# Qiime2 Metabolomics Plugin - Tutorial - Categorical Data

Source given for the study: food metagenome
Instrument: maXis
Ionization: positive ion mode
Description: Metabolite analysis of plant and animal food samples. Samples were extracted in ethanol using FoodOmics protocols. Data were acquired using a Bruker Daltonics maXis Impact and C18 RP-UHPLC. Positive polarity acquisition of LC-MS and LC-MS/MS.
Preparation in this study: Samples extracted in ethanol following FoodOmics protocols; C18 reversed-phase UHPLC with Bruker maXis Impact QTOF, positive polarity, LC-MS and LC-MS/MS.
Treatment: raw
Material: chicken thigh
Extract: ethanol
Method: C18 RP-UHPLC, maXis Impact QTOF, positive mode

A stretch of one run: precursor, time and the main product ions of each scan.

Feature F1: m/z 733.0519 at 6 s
(645.020 94) (644.012 569) (623.034 215) (622.026 1000) (602.023 167) (386.022 156) (377.019 652) (376.760 130) (167.022 179) (149.013 365) (131.000 362) (115.038 151)

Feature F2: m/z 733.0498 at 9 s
(644.008 574) (623.032 231) (622.027 1000) (602.028 91) (377.018 500) (167.023 164) (149.013 425) (131.001 459) (115.034 125)

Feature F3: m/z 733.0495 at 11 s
(644.012 586) (640.999 108) (623.032 156) (622.030 1000) (602.016 132) (377.014 470) (167.022 117) (149.010 112) (131.003 398)

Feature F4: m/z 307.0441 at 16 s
(230.156 43) (192.019 56) (176.122 94) (175.119 1000) (175.002 139) (174.896 57) (170.032 85) (158.092 78) (130.099 138) (116.070 124)

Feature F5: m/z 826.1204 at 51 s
(623.033 132) (622.028 1000) (205.097 121) (189.075 46) (188.071 276)

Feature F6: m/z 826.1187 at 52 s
(623.031 144) (622.029 1000) (205.097 145) (188.070 249)

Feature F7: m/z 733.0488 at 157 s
(644.011 510) (623.031 142) (622.028 1000) (602.016 179) (377.018 487) (167.023 119) (149.012 172) (131.002 412)

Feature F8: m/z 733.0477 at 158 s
(644.009 427) (623.037 167) (622.031 1000) (602.023 142) (377.017 327) (223.052 99) (149.013 243) (131.001 219) (115.035 103)

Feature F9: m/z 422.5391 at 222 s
(245.113 167) (227.106 257) (226.155 176) (211.142 140) (197.166 137) (153.103 125) (149.012 572) (131.002 798) (130.088 126) (129.102 1000) (86.095 139) (84.082 195) (84.046 163) (70.066 240)

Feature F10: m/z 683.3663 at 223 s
(622.028 105) (526.280 100) (525.305 86) (477.245 84) (414.245 320) (413.239 1000) (396.262 83) (316.185 297) (308.196 147) (259.091 83) (226.156 179) (211.144 115) (195.111 86) (183.149 160)

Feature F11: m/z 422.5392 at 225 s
(393.977 169) (353.213 132) (227.102 198) (226.157 162) (209.095 191) (167.022 202) (159.092 137) (149.012 494) (131.002 1000) (129.101 362) (84.082 177) (70.067 176)

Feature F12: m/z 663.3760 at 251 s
(622.029 1000) (549.306 51) (527.287 46) (316.184 54) (226.151 63) (197.129 113) (183.152 116) (169.131 122) (129.101 80) (120.080 60) (116.067 53)

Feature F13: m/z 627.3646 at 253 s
(625.034 191) (624.033 1000) (622.036 47) (560.997 77) (560.656 50) (542.019 78) (478.001 42) (201.124 53) (197.100 43) (183.145 62) (173.129 254) (129.100 67)

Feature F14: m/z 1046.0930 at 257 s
(1046.096 124) (887.997 124) (879.999 104) (879.493 168) (878.986 94) (831.960 96) (831.454 131) (822.962 270) (822.449 271) (724.893 103) (317.193 148) (316.186 1000) (300.156 106) (197.128 247)

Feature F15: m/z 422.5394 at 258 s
(413.984 113) (167.024 418) (149.012 911) (131.001 1000) (116.987 112) (112.991 113) (98.978 109)

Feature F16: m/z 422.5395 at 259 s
(317.995 112) (167.024 257) (149.012 461) (131.000 1000)

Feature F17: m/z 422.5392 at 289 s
(247.929 156) (167.021 305) (149.013 926) (131.001 1000) (112.992 184) (98.974 149)

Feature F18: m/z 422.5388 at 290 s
(413.978 217) (351.960 112) (319.985 114) (167.021 201) (149.011 618) (131.002 1000) (98.976 142)

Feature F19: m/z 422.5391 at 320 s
(298.488 319) (167.019 229) (149.012 969) (131.002 1000)

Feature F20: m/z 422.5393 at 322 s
(167.023 253) (149.014 400) (131.002 1000) (112.990 213)

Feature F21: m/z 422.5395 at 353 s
(413.972 105) (280.984 108) (149.012 669) (131.003 1000) (119.003 93) (112.992 104) (56.969 128)

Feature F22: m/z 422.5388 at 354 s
(376.516 292) (327.497 166) (297.489 200) (167.023 452) (149.011 652) (131.001 1000)

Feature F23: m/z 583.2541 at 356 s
(583.254 1000) (568.229 158) (566.240 42) (558.020 94) (539.266 50) (509.219 56) (403.185 42) (402.181 109) (343.130 75) (319.128 102) (304.118 146) (281.147 44) (280.145 95) (251.115 46)

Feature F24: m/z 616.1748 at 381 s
(616.176 1000) (558.014 270) (557.169 250) (540.004 384) (477.984 160) (475.999 140) (437.195 161) (415.969 148) (393.968 142) (287.949 76)

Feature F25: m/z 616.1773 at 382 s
(616.177 1000) (558.166 221) (558.019 259) (557.163 244) (540.005 489) (477.987 302) (475.996 197) (455.988 248) (437.206 88) (413.980 89) (393.963 100) (353.205 82)

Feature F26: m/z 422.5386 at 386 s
(415.978 187) (167.022 359) (149.014 860) (131.002 1000) (112.995 182) (98.978 155)

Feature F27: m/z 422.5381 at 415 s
(167.025 376) (149.011 881) (132.006 261) (131.002 1000)

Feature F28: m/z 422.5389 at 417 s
(413.968 261) (393.960 247) (367.194 245) (167.026 424) (149.013 1000) (131.003 965)

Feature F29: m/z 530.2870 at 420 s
(389.271 103) (388.291 288) (387.290 1000) (356.293 75) (147.117 45) (135.119 72) (133.100 113) (131.084 45) (121.104 42) (119.085 85) (105.069 61) (93.071 66) (81.069 62) (79.056 44)

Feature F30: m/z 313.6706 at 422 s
(228.979 114) (216.978 148) (210.966 129) (198.967 219) (184.072 1000) (180.958 196) (172.951 125) (162.948 168) (149.059 511) (149.013 170) (131.002 389) (112.992 348) (105.035 116) (104.107 399)

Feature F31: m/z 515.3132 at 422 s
(515.321 40) (478.327 85) (460.254 184) (459.249 1000) (459.157 45) (314.273 49) (313.275 171) (216.978 42) (184.071 80) (162.950 40) (146.981 114) (105.112 41) (104.107 389)

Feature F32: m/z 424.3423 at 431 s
(424.345 1000) (353.197 138) (335.188 178) (167.024 115) (149.012 294) (144.103 144) (131.002 442) (85.029 518) (69.073 75)

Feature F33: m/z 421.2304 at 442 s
(415.977 323) (393.970 342) (167.023 485) (149.011 930) (131.001 1000)

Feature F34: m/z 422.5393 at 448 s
(393.970 199) (349.193 220) (167.022 182) (149.012 893) (131.002 1000) (112.994 131)

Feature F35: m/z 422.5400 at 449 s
(376.512 248) (351.974 305) (327.497 277) (298.495 257) (149.013 1000) (131.002 833)

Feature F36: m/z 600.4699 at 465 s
(600.470 112) (415.255 650) (341.307 316) (221.135 147) (177.112 455) (151.008 89) (133.085 1000) (89.059 424)

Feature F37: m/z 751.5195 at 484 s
(751.520 395) (607.501 51) (386.278 286) (385.273 1000) (364.260 136) (279.270 86) (184.073 870) (119.081 54)

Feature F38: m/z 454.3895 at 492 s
(454.391 1000) (395.318 121) (144.104 85) (85.028 268)

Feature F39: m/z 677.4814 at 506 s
(677.481 1000) (365.121 16) (184.074 145)

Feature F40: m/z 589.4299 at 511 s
(589.430 1000) (587.553 185) (367.194 54)

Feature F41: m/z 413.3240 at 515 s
(413.324 1000) (410.468 40) (355.216 32) (339.217 41) (338.216 41) (337.206 171) (319.199 74)

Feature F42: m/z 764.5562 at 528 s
(764.559 102) (626.523 42) (625.520 121) (624.504 68) (623.504 149) (185.076 67) (184.073 1000)

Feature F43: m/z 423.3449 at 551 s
(423.343 1000) (421.228 53) (341.179 242)

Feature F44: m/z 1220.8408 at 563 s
(830.557 93) (829.555 363) (828.551 806) (808.576 58) (807.575 263) (806.569 541) (770.479 103) (769.478 228) (646.490 61) (645.485 136) (185.077 69) (184.073 1000) (146.982 53)

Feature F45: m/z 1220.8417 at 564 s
(830.558 94) (829.555 376) (828.551 726) (808.580 83) (807.575 246) (806.570 480) (770.485 112) (769.478 247) (646.491 48) (645.487 125) (185.076 54) (184.073 1000) (146.981 46)

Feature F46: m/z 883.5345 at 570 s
(828.560 54) (625.510 141) (624.507 519) (623.503 1000) (551.329 85) (550.328 219) (479.333 72) (478.329 229) (313.275 90) (262.049 118) (239.238 56) (184.073 452) (131.084 44)

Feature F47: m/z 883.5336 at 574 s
(835.028 43) (828.554 57) (625.512 97) (624.508 467) (623.504 1000) (551.330 59) (550.329 214) (478.331 157) (313.278 90) (262.051 109) (239.236 48) (185.076 43) (184.073 351)

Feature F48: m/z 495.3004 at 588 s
(495.567 106) (495.300 1000) (494.567 192)

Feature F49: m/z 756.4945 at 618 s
(756.494 818) (337.101 48) (185.077 49) (184.072 1000) (87.045 47)

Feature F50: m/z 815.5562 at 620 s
(815.557 380) (771.490 48) (679.556 44) (678.554 271) (677.550 630) (674.519 59) (673.516 95) (185.075 41) (184.073 1000) (164.009 57)

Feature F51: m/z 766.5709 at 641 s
(766.575 74) (628.540 149) (627.536 344) (624.506 106) (623.503 194) (341.306 95) (282.278 127) (185.078 61) (184.074 1000)

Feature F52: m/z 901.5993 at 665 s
(901.598 1000) (899.162 24) (878.610 33) (830.563 26) (823.541 44) (765.467 23) (707.454 41) (649.417 33) (591.374 28) (533.326 38) (475.286 25) (417.252 44) (157.123 24) (87.045 42)

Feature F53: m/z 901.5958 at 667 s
(901.597 1000) (899.131 35) (882.586 19) (823.531 19) (707.457 36) (649.419 46) (591.374 27) (533.332 33) (475.287 23) (417.251 22) (287.185 24) (200.117 21) (157.122 19) (99.079 23)

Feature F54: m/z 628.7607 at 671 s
(628.759 1000) (625.387 44) (621.419 66) (467.308 46) (380.244 126) (190.900 68) (117.090 50)

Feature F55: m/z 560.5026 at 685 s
(560.501 1000) (559.517 220) (559.390 45)

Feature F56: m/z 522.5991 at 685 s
(522.598 1000) (282.282 29) (270.315 17) (265.268 42) (264.269 150) (190.903 49)

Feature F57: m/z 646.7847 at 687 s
(632.422 854) (632.087 1000) (591.380 629) (563.375 609) (505.337 788) (438.288 682) (409.272 708) (337.102 517) (313.198 781) (140.070 550)

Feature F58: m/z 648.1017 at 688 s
(648.101 1000) (645.536 38) (632.429 27) (632.093 26) (621.421 29) (505.335 36) (481.306 32) (447.295 34) (417.242 23) (389.258 24) (371.241 34) (337.104 74)

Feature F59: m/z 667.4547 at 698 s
(652.100 579) (651.424 1000) (452.291 586) (447.309 639) (200.127 609) (135.003 775)

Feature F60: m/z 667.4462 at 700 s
(667.445 1000) (664.469 39) (651.768 78) (651.443 72) (505.337 38) (475.291 54) (389.253 49) (135.002 92)

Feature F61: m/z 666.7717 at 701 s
(666.772 1000) (652.098 39) (651.779 42) (651.435 35) (591.365 37) (533.332 61) (505.336 35) (481.308 41) (423.272 38) (409.265 36) (394.245 49) (365.227 34) (135.003 37) (115.075 34)

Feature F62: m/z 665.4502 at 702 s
(651.772 654) (651.435 654) (505.335 536) (475.284 693) (447.297 436) (438.287 1000) (423.262 586) (417.241 620) (394.238 430) (380.747 475) (158.964 788) (117.091 480)

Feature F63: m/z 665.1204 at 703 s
(652.453 467) (651.765 708) (651.441 682) (649.411 559) (591.372 641) (533.335 1000) (467.311 482) (452.286 533) (438.294 641) (417.240 451) (394.244 492) (389.255 477) (136.060 508) (135.003 605)

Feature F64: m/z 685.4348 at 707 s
(685.436 1000) (496.261 7)

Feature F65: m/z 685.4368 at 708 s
(685.436 1000) (552.326 6)

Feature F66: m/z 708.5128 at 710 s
(708.515 66) (665.458 84) (664.455 440) (663.451 897) (609.395 66) (608.393 351) (607.392 1000) (553.333 94) (552.331 272) (551.329 903) (497.267 61) (496.272 218) (495.266 640) (439.203 108)

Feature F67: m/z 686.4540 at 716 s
(686.452 1000) (683.449 33) (671.106 43) (670.777 36) (649.419 38) (533.326 34) (481.817 24) (481.309 69) (475.286 30) (452.795 31) (452.282 47) (423.266 26) (365.223 25) (87.046 26)

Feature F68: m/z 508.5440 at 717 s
(508.545 1000) (284.294 38) (256.266 46) (207.025 29) (203.049 26) (135.003 84)

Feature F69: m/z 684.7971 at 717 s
(671.113 734) (670.777 688) (649.414 1000) (612.917 445) (533.330 491) (510.310 543) (475.299 532) (438.293 589) (423.263 682) (417.252 497) (135.004 682)

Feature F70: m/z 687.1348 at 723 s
(687.135 1000) (685.438 235) (503.325 34) (380.248 45)

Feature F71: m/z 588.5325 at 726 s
(588.532 1000) (134.999 13)

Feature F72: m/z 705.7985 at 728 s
(705.797 1000) (690.788 35) (690.458 33) (641.513 125) (591.366 51) (588.529 33) (539.854 44) (533.330 51) (510.334 44) (475.286 46) (423.770 32) (394.749 39)

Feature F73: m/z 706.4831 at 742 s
(706.482 1000) (690.796 45) (467.307 53) (158.962 56) (135.002 97)

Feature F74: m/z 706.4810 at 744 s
(706.481 1000) (380.241 35) (313.192 39) (203.049 48) (158.965 41) (135.004 55)

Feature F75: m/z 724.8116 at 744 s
(724.813 1000) (709.485 111) (706.148 90) (685.429 126) (510.330 91) (452.289 77) (394.245 74) (135.004 81)

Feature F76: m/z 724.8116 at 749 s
(724.813 1000) (710.148 60) (709.801 90) (709.473 64) (685.435 156) (597.403 59) (533.322 90) (452.287 50) (423.264 68) (135.002 81)

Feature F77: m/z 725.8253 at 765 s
(725.831 1000) (686.441 71) (685.444 57) (467.319 48) (135.003 118)

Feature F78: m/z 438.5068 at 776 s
(438.501 1000) (436.493 53) (135.003 198) (132.984 53)

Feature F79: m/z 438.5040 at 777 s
(438.505 1000) (203.053 54) (135.004 361)

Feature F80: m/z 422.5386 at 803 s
(264.910 146) (164.984 219) (149.013 820) (134.989 145) (131.003 1000)

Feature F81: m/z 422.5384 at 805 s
(393.970 171) (279.940 133) (267.945 145) (149.010 758) (132.007 133) (131.001 1000)
